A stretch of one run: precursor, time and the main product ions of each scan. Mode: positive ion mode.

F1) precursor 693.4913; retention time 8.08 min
strong (>30%): 633.4775 693.4981
medium (5-30%): 321.2083 339.2299 295.1947 377.2412 339.2641
weak (<5%): 411.2881 395.2335

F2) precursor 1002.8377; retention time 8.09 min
strong (>30%): 391.2846 577.5161 612.5532
medium (5-30%): 1002.8325 149.0224 313.2731 339.2886 279.1588 595.5273 261.1481

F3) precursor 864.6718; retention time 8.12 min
strong (>30%): 864.6838
medium (5-30%): 847.4375 184.0729
weak (<5%): 805.5574 847.4932 681.6338 805.6299 806.5756 805.5939 861.9179

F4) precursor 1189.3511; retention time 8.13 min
strong (>30%): 1189.3455 576.5707
medium (5-30%): 594.5898 594.5660 879.1747 603.5296
weak (<5%): 878.6644 878.1772 815.7160 638.5778

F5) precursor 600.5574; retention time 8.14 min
strong (>30%): 565.5183 600.5635 327.2891 313.2694
medium (5-30%): 439.3625 383.3271 583.5235 341.3143 299.2596 415.2484

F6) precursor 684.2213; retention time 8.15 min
strong (>30%): 429.0879 341.0155 355.0682
medium (5-30%): 221.0850 359.0302 281.0526 207.0308 400.9793 475.0088 489.0560

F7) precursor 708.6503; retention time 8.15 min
strong (>30%): 88.1131 708.6465
medium (5-30%): 663.4528 88.0791 667.2371 593.5599
weak (<5%): 667.2790 339.2950

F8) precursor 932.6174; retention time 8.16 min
strong (>30%): 932.6115 219.1741 876.5441 255.1367 311.2013
medium (5-30%): 199.0746 491.3724 915.5792 820.4794 876.5761

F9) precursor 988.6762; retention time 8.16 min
strong (>30%): 932.6185 876.5466 311.2005 255.1367 219.1739 764.4174
medium (5-30%): 988.6774 928.6380 820.5115 820.4764

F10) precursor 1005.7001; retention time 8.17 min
strong (>30%): 1005.7001 932.6094 311.2004 876.5425
medium (5-30%): 219.1752 255.1377 820.4855 988.6674 367.2609
weak (<5%): 764.4229

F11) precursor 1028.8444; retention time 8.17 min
strong (>30%): 603.5330 638.5682 391.2839
medium (5-30%): 1028.8459 339.2892 149.0234 279.1570 621.5480
weak (<5%): 341.2981 167.0343

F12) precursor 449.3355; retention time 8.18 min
strong (>30%): 59.0640 449.3395
medium (5-30%): 419.8148

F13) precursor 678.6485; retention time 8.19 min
strong (>30%): 678.6569 407.3101 643.5338 381.3061 580.5349
medium (5-30%): 59.0684 661.4931 573.4904 381.2910 262.2535

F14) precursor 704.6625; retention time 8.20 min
strong (>30%): 184.0741 185.0775
medium (5-30%): 589.4940 59.0625 369.3826 686.5543

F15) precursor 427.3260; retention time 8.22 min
strong (>30%): 427.3264
medium (5-30%): 162.9475 264.2739 418.3215 180.9576
weak (<5%): 240.0277 118.9181 104.1091 234.8104

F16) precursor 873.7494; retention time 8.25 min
strong (>30%): 815.6978
medium (5-30%): 184.0730 873.7483

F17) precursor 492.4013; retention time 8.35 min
strong (>30%): 102.1281 475.2968 363.1699 419.2376 251.0437 307.1067
medium (5-30%): 363.1814 419.2269

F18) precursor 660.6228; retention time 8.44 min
strong (>30%): 642.6183 262.2492
medium (5-30%): 624.6142 579.5328 264.2685 642.6431
weak (<5%): 341.3104 280.2677

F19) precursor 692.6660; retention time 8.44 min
strong (>30%): 692.6614
medium (5-30%): 657.5686 675.5391 59.0619 675.5797 369.3492
weak (<5%): 298.2670 675.5980 690.3392 616.6074

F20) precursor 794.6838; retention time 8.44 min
strong (>30%): 794.6849
medium (5-30%): 264.2685 184.0750 632.6295 614.6087
weak (<5%): 577.5175 616.6431 496.3848 521.3928 477.4054

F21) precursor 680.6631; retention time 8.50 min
strong (>30%): 680.6638 663.4503
medium (5-30%): 59.0631 607.3887 551.3282 409.3315 495.2667
weak (<5%): 381.2982 547.4775 383.3142

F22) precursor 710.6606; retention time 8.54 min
strong (>30%): 88.1133 413.2997 693.5253 605.6014
medium (5-30%): 587.5955 604.5923 89.1187 357.3073 657.5070 675.5408

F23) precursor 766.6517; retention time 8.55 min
strong (>30%): 766.6456 467.3690 493.3883
medium (5-30%): 577.5107 625.5267 713.5057 749.5224 706.5731 119.0312 577.5411

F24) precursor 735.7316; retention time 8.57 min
strong (>30%): 735.7313 630.6195 88.1134
medium (5-30%): 648.6315
weak (<5%): 675.5472 282.2820 262.2574 264.2657 339.2847 327.0687

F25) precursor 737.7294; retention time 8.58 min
strong (>30%): 737.7355
medium (5-30%): 88.1131 632.6167 579.5310 720.5578 702.5750 370.3536 630.6093 677.4865 59.0618

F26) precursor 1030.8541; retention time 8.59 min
strong (>30%): 577.5172 605.5499 391.2841 603.5302 1013.6738
medium (5-30%): 935.5593 640.5771 575.5042 953.6040 648.6100

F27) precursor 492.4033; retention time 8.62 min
strong (>30%): 102.1295 475.2982 363.1761
medium (5-30%): 492.3971 419.2343 307.1083 251.0391
weak (<5%): 60.0828 363.1529

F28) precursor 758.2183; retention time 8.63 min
strong (>30%): 758.2202
medium (5-30%): 503.1077 281.0507 429.0866 341.0164 355.0696 415.0362
weak (<5%): 299.0612 221.0836 359.0276

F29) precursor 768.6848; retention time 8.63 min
strong (>30%): 310.3105 627.5377 184.0734 361.2772
medium (5-30%): 88.1128 119.0282 708.6017 619.5329 579.5286 282.2788

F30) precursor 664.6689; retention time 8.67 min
strong (>30%): 646.6398 664.6624
medium (5-30%): 279.2868 647.5400 278.2821 280.2967 608.3934 629.5400 297.3036 369.3470

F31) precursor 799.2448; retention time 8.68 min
strong (>30%): 799.2498 391.2820
medium (5-30%): 59.0632 149.0247 184.0777 391.3029
weak (<5%): 149.0134

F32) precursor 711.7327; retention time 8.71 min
strong (>30%): 711.7278 634.5289 88.1135
medium (5-30%): 578.4632 606.6138 624.6129 577.4612 624.6391 618.6163 676.6583

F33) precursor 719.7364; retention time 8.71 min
strong (>30%): 719.7449 88.1142 702.5242 370.3537 369.3602 351.2242 701.6660 659.6418
medium (5-30%): 659.6213 488.4272

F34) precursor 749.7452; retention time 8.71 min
strong (>30%): 749.7379 662.6511
medium (5-30%): 632.6210 88.1143 644.6029 433.3152 618.6035 732.6761 102.1307 691.6400

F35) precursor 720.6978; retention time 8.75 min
strong (>30%): 369.3508 720.7025 579.5272 703.5615
medium (5-30%): 313.1451 391.2814 335.2164 243.2101 685.5475 161.1288

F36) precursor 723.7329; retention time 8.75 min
strong (>30%): 723.7308 88.1133
medium (5-30%): 370.3528 618.6153 369.3505 636.6274
weak (<5%): 264.2684 706.4849 688.5701 706.5823

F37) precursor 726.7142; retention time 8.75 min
strong (>30%): 668.6185
medium (5-30%): 88.1130 370.3509 369.3530 523.4702 622.5175 709.4476 335.1366 619.6071 709.6149

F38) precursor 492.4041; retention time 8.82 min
strong (>30%): 102.1285 475.2977
medium (5-30%): 492.4007 363.1760 307.1123 251.0448 419.2533
weak (<5%): 419.2281 325.2142 60.0817

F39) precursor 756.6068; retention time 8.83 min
strong (>30%): 756.6145
medium (5-30%): 411.3542 184.0726 739.5736 573.4937 365.1250 727.3616 485.3584
weak (<5%): 366.1397

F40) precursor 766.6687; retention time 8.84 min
strong (>30%): 766.6699 88.1130
weak (<5%): 184.0723 581.5477 619.4903 581.5276 706.5345 580.5190 102.1254

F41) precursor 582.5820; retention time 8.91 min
strong (>30%): 582.5762
medium (5-30%): 298.3084 311.2956
weak (<5%): 316.3177 311.2780 564.5151

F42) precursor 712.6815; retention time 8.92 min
strong (>30%): 712.6744
medium (5-30%): 88.1128 676.6810 579.5000 369.3566 264.2672 694.6876 676.6425
weak (<5%): 694.6523 635.6854

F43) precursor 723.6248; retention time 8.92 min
strong (>30%): 706.5040 723.6243 632.6231
medium (5-30%): 59.0643 264.2653 706.5266 74.0971
weak (<5%): 59.0783 88.1150 663.4417

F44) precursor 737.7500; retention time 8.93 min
strong (>30%): 737.7465 88.1134
medium (5-30%): 632.6292 650.6410
weak (<5%): 264.2680 614.6140 735.3809 702.5806 720.5261 602.6102

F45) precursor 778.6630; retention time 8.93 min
strong (>30%): 778.6558 575.5037
medium (5-30%): 743.6157 725.5667 547.4684 88.1140 672.6440 473.3385 761.6373 549.4782

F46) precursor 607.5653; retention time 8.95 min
strong (>30%): 607.5596
medium (5-30%): 71.0888
weak (<5%): 267.2780 217.1051 123.1197

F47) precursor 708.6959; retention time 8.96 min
strong (>30%): 708.6931
medium (5-30%): 575.5010 435.3460 411.3453 59.0629 409.3305 437.3647 632.6323
weak (<5%): 547.4717 463.3775

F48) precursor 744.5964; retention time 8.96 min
strong (>30%): 521.4503 727.5634
medium (5-30%): 197.0789 184.0734 471.3385 499.3741 369.3562 184.0864 527.4321 501.3974

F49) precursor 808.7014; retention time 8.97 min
strong (>30%): 748.6104
medium (5-30%): 432.3496 184.0724
weak (<5%): 563.4648 450.3672 535.4377 766.6446 625.5228 509.4110 621.4903

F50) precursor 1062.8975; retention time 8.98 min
strong (>30%): 672.6248 1062.8992
medium (5-30%): 413.2664 1045.8395
weak (<5%): 310.3104 311.3145

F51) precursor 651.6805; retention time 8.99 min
strong (>30%): 633.6357 264.2689
medium (5-30%): 265.2723 615.6240 282.2796
weak (<5%): 283.2828 632.6339 603.6255 252.2689 253.2728

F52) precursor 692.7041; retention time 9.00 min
strong (>30%): 692.6990
medium (5-30%): 657.5722 59.0639 339.2863 393.3451 369.3524 307.2540
weak (<5%): 674.6390 391.2904 577.5239

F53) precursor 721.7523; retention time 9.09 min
strong (>30%): 721.7487 88.1133
medium (5-30%): 370.3550 686.6324 634.6421 369.3528 580.5363 653.6666 635.6495 59.0641

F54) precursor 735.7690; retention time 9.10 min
strong (>30%): 576.5039 548.4724
medium (5-30%): 438.3649 464.3802 575.4990 462.3659 461.3592 437.3634 440.3793 463.3806

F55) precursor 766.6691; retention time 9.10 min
strong (>30%): 766.6651
medium (5-30%): 88.1133
weak (<5%): 577.5219 184.0741 619.4984 679.5754 764.1873 466.3266 102.1296 549.4821

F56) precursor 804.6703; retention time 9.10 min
strong (>30%): 804.6772 493.4238
medium (5-30%): 575.4968 413.2647 414.2696 573.4840 88.1131 787.6407 601.5156 495.4436

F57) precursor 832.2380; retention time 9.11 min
strong (>30%): 832.2359
medium (5-30%): 355.0702 281.0503 503.1010
weak (<5%): 221.0848 429.0800 429.0993 520.4420 415.0404 341.0145

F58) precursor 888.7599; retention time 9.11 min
strong (>30%): 853.7234 888.7568
medium (5-30%): 597.4832 575.4966 573.4866 599.4991 591.4871
weak (<5%): 590.4811 571.4709 835.7144

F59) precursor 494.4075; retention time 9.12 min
strong (>30%): 102.1287 103.1322 494.4045
medium (5-30%): 364.1616 286.0030 88.1151 149.0411
weak (<5%): 104.1349

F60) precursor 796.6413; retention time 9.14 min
strong (>30%): 796.6313 573.4821
medium (5-30%): 523.3753 525.3904 184.0754 501.3970
weak (<5%): 778.7226 499.3728 779.6129 161.1320

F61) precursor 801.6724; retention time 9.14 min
strong (>30%): 801.6720
medium (5-30%): 184.0719 783.5635
weak (<5%): 219.1759 784.6172 59.0619 528.3693 741.6044 730.5054 59.0674

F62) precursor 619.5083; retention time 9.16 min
strong (>30%): 619.5091
medium (5-30%): 563.4443 353.2141 297.1447 395.2734
weak (<5%): 299.1673 363.3154 341.2013 507.3900 507.3721

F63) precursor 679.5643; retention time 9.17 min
strong (>30%): 679.5653 661.6641 619.5046
medium (5-30%): 620.5117
weak (<5%): 369.3547 303.1636 167.0727 637.4979 370.3515 147.1170

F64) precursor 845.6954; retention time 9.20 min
strong (>30%): 845.6985 758.5683 827.6919
medium (5-30%): 549.3946 415.3636 184.0732 787.5966 521.3929 575.4064 828.6898

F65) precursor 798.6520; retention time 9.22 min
strong (>30%): 391.2839 798.6469
medium (5-30%): 149.0229 780.5596 597.4904 780.7201 279.1615 167.0320 503.4029 184.0733

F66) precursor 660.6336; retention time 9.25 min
strong (>30%): 625.5906 660.6432
medium (5-30%): 278.2867 369.3492 292.2974 264.2617
weak (<5%): 217.1875 369.3691 207.2089 291.1978

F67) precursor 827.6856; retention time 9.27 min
strong (>30%): 827.6782
medium (5-30%): 792.7257 184.0734 809.5988 59.0632
weak (<5%): 767.5253 437.3508 391.3056 178.1232 549.4022

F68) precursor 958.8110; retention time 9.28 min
strong (>30%): 958.8239
medium (5-30%): 88.1124 907.7482
weak (<5%): 639.4799 941.7027 649.5201 577.5157 941.7391 647.4741 905.7412

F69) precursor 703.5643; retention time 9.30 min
strong (>30%): 703.5607
medium (5-30%): 184.0725 685.5618 615.4730
weak (<5%): 686.5627 335.2129 615.4913 369.3574 632.4836 616.5526

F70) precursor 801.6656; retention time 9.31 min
strong (>30%): 801.6760
medium (5-30%): 184.0721 504.4088 219.1736
weak (<5%): 783.5853 506.4167 600.5087 765.5936 392.2803 59.0654

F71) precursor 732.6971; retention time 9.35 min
strong (>30%): 732.6924 369.3538
medium (5-30%): 184.0729 88.1132 697.6129 714.5231 672.5950 697.5804
weak (<5%): 714.5939 367.3423

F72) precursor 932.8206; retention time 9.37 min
strong (>30%): 621.4865 623.5017 915.7043
medium (5-30%): 613.4779 337.2744 611.4650 631.4962 88.1137
weak (<5%): 597.4854 625.5234

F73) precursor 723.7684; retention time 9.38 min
strong (>30%): 723.7701 88.1127
medium (5-30%): 59.0619 688.6325 636.6520 636.6738 424.3876 660.6735 618.6567 663.4460

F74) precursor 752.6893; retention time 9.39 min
strong (>30%): 88.1124 549.4804
medium (5-30%): 577.5045 480.4191 361.2569 392.2891 465.3993 492.4318 562.4989 547.4654

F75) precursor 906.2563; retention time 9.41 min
strong (>30%): 906.2542
medium (5-30%): 429.0869 355.0691 341.0172
weak (<5%): 281.0513 221.0832 503.1042 415.0322 295.1033 870.7738

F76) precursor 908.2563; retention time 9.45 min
strong (>30%): 908.2548
medium (5-30%): 597.4859 431.0865 429.0835 355.0676 357.0672 577.5220 356.0690 872.7922 282.0544

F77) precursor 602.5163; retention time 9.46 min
strong (>30%): 602.5162
medium (5-30%): 88.1123 542.1286 427.3110
weak (<5%): 69.0715

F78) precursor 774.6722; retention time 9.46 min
strong (>30%): 774.6683
medium (5-30%): 756.5451 88.1133 184.0734
weak (<5%): 535.4745 501.3897 591.5304 731.5096 756.7296 479.4126

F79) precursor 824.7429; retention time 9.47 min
strong (>30%): 601.5124 525.3921
medium (5-30%): 527.4049 806.7299 264.2669 806.5704 807.6407
weak (<5%): 520.5108 609.4893 479.4062

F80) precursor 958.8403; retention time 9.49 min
strong (>30%): 958.8303 647.5007
medium (5-30%): 941.7194 649.5145 88.1131 613.4818 623.5048 637.4764
weak (<5%): 923.7308 361.2715

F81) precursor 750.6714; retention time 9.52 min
strong (>30%): 750.6702
medium (5-30%): 88.1132 549.4850 563.5011
weak (<5%): 477.3958 491.4110 451.3758 479.4106 535.4715 577.5118

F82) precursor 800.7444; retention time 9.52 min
strong (>30%): 520.5065 479.4052 782.5558 782.7454 561.4869 184.0724 264.2678 599.4968 502.4937 392.2877

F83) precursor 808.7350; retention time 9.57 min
strong (>30%): 808.7255 577.5161
medium (5-30%): 88.1131 549.4829 184.0724 523.4703
weak (<5%): 551.5016 521.4522 495.4403 605.5469

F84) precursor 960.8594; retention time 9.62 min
strong (>30%): 960.8486
medium (5-30%): 649.5179 88.1130 943.7325 651.5352
weak (<5%): 625.5142 647.5006 639.5020 943.7900 623.4936

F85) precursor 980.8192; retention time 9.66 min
strong (>30%): 963.7253
medium (5-30%): 655.4920 291.2322
weak (<5%): 347.2602 429.0862 355.0681

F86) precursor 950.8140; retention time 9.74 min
strong (>30%): 950.8066
medium (5-30%): 102.1292
weak (<5%): 933.7490 933.6865 88.1135 625.5186 879.7552 897.6098 879.7306 921.6876

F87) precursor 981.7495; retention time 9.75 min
strong (>30%): 964.7281
medium (5-30%): 656.4954 291.2324
weak (<5%): 963.7253 655.4913 292.2360 795.6392 937.6410 88.1129 921.6512

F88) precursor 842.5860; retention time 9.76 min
strong (>30%): 545.4545 547.4703 571.4697 825.6917 599.4993 597.4860
medium (5-30%): 573.4858 543.4408 807.6863 261.2203

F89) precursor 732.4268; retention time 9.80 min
strong (>30%): 732.4291 458.3990
medium (5-30%): 701.3861 457.3930 304.0652 701.4106
weak (<5%): 715.5375 369.3459 704.8692 275.0394

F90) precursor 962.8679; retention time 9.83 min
strong (>30%): 651.5325 88.1135 945.7499
medium (5-30%): 653.5553 649.5195 625.5159 573.4898 902.6240 627.5350 675.5474

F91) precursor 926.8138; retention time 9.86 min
strong (>30%): 926.8047
medium (5-30%): 102.1284 597.4811
weak (<5%): 599.5046 621.4811 909.7263 573.4837 909.6962 595.4700 614.5187

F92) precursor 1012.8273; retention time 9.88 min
strong (>30%): 1012.8251
medium (5-30%): 88.1139 429.3684 952.6902 823.6506
weak (<5%): 797.6769 925.7500 445.3560 623.5011 623.5195

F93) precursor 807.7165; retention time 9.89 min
strong (>30%): 807.7140
medium (5-30%): 519.4362 575.5018 547.4681 521.4534 495.4362 493.4234 549.4827 184.0749 577.5161

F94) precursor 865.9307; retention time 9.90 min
strong (>30%): 830.7057 88.1142 578.5154 832.7181 552.5022
medium (5-30%): 551.5065 579.5288 550.4877 580.5292 576.5087

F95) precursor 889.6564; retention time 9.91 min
strong (>30%): 889.6647
medium (5-30%): 602.5242 88.1131 601.5242 576.4987 874.6821 575.4975 874.7292 578.5167
weak (<5%): 576.5268

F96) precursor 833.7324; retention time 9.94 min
strong (>30%): 833.7261
medium (5-30%): 521.4536 547.4734 573.4841 601.5207 575.4985 545.4561 519.4434 59.0634
weak (<5%): 801.6926

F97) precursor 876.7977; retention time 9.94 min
strong (>30%): 876.7880 102.1288
medium (5-30%): 551.5016
weak (<5%): 575.5048 789.6275 859.7408 789.6014 603.5310 549.4895 184.0716

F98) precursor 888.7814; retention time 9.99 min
strong (>30%): 577.5156
medium (5-30%): 871.7338 575.5010 615.4944
weak (<5%): 88.1135 589.4790 313.2728 853.7245 339.2880 277.2155

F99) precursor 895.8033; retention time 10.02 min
strong (>30%): 576.5048 575.5023 878.7286 574.4900 622.4904 573.4858 598.4905
medium (5-30%): 624.5059 621.4869 600.5051

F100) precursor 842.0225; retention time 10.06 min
strong (>30%): 88.1124 553.5030 581.5525 544.5401 552.4941 554.5100 89.1160 184.0720 563.5005 509.4604

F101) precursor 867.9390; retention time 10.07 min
strong (>30%): 580.5258 578.5253 88.1127 579.5320 766.5668 780.5546 850.7610 184.0748
medium (5-30%): 577.5334 573.5001

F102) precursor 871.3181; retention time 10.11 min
strong (>30%): 575.5004 597.4853 573.4857 853.7236
medium (5-30%): 599.5011 549.4863 571.4701 577.5162 313.2735 261.2211

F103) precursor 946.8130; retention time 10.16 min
strong (>30%): 625.5168 601.5170 929.7566
medium (5-30%): 647.5011 649.5170 623.5020 599.5018 339.2892 673.5172 627.5328

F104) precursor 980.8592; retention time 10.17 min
strong (>30%): 980.8597 102.1292
medium (5-30%): 963.7261
weak (<5%): 655.4995 60.0844 430.3724 927.6367 88.1135 977.7057 291.2319

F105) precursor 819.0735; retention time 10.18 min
strong (>30%): 551.5008 577.5179 545.4532 801.7962 579.5274 519.5354 518.5289
medium (5-30%): 573.4850 523.4775 521.4512

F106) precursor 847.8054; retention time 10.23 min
strong (>30%): 550.4889 574.4896 576.5041 549.4861 573.4860 548.4739 575.5011 602.5206 547.4703
medium (5-30%): 830.7283

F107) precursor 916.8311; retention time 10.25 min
strong (>30%): 916.8234 605.5488 88.1141
medium (5-30%): 603.5321 899.7646
weak (<5%): 615.4995 601.5151 617.5113 341.3071 913.8658

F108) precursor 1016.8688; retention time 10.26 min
strong (>30%): 1016.8610
medium (5-30%): 956.7164 88.1133 999.6940 625.5145 956.6793
weak (<5%): 956.7485 872.7811 577.5124 980.7640

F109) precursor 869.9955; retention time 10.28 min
strong (>30%): 782.5650
medium (5-30%): 599.5057 184.0754 855.7584 807.7264 265.2776
weak (<5%): 574.4843 572.5662

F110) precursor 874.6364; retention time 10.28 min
strong (>30%): 576.5037 600.5040 577.5092 601.5083 575.4974 857.7458 578.5195 574.4882
medium (5-30%): 599.5002 579.5206

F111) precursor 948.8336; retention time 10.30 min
strong (>30%): 601.5164 931.7684 627.5304 649.5148 651.5309 625.5154 575.4987 675.5294 603.5320
medium (5-30%): 599.5004

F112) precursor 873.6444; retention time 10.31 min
strong (>30%): 600.5048 578.5205 576.5051 599.5018 577.5173 575.5014 574.4897 856.7442 573.4861
medium (5-30%): 602.5191

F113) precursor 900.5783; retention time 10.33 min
strong (>30%): 600.5035 602.5198 601.5117 603.5255 604.5345 883.7608 599.4992 882.7560
medium (5-30%): 626.5189 576.5050

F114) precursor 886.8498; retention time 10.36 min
strong (>30%): 589.5171 587.5014 601.5170 599.5021 869.7554
medium (5-30%): 591.5315 613.5178 575.5015 563.5015
weak (<5%): 603.5285

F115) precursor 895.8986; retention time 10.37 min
strong (>30%): 589.5148 88.1129 601.5151 599.5021 578.5154 878.7628
medium (5-30%): 89.1165 808.5884 587.5107 587.4904

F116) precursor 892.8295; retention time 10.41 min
strong (>30%): 892.8214
medium (5-30%): 577.5162 575.5013 88.1134 549.4835 551.5049 603.5328 579.5362
weak (<5%): 605.5510 845.6485

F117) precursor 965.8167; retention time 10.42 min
strong (>30%): 965.8207
medium (5-30%): 880.7396 905.7482 59.0649
weak (<5%): 879.7245 921.7148 883.7687

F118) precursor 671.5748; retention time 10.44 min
strong (>30%): 671.5770
medium (5-30%): 303.2290
weak (<5%): 367.3322

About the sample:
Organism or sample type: Homo sapiens
Run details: material: plasma; clinical group: metabolic syndrome; time: visit 1
Project: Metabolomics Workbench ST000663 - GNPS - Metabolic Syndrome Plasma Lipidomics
